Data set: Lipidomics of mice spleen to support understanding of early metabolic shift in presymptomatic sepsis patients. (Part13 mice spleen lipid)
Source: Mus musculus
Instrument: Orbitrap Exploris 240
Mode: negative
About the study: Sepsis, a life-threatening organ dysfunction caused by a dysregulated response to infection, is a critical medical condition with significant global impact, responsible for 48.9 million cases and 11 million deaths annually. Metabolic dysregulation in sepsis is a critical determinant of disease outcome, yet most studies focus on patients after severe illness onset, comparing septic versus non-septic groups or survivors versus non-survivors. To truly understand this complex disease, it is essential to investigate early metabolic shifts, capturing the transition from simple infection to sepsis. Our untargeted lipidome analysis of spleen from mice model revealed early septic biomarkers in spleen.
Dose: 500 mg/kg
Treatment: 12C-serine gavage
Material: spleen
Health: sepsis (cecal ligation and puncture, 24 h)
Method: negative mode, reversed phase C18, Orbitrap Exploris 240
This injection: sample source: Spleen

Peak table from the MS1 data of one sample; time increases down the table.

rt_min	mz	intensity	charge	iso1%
4.77	944.066	5.4e5	-	-
4.77	923.142	4.7e5	-	-
4.77	310.931	3.7e5	-	-
4.77	906.061	3.6e5	-	-
4.77	201.071	3.4e5	-	-
4.77	847.161	2.9e5	-	-
4.77	581.140	2.8e5	-	-
4.77	848.160	2.6e5	-	-
4.77	845.165	2.6e5	-	-
4.77	915.090	2.5e5	-	-
4.77	502.859	2.5e5	-	-
4.77	909.063	2.4e5	-	-
4.77	891.090	2.3e5	-	-
4.77	507.121	2.3e5	-	-
4.77	248.900	2.1e5	-	-
4.77	320.886	1.8e5	-	-
4.78	878.158	7.5e5	-	-
4.78	946.063	4.0e5	-	-
4.78	847.087	3.3e5	1	65
4.78	952.095	2.9e5	1	79
4.78	298.047	2.7e5	-	-
4.78	918.170	2.3e5	-	-
4.78	729.178	1.8e5	-	-
4.80	915.192	3.9e5	1	65
4.80	925.141	2.5e5	-	-
4.81	890.172	2.0e5	-	-
4.81	927.069	1.5e5	-	-
4.81	962.071	1.4e5	-	-
4.82	943.068	4.6e5	-	-
4.82	898.079	3.8e5	-	-
4.82	880.061	3.7e5	1	55
4.82	945.068	2.8e5	-	-
4.82	879.157	2.6e5	-	-
4.82	941.147	2.1e5	1	76
4.82	508.876	2.0e5	-	-
4.82	618.476	1.5e5	-	-
4.83	905.061	5.4e5	-	-
4.83	907.059	4.7e5	-	-
4.84	917.167	1.9e5	-	-
4.84	858.522	1.5e5	-	-
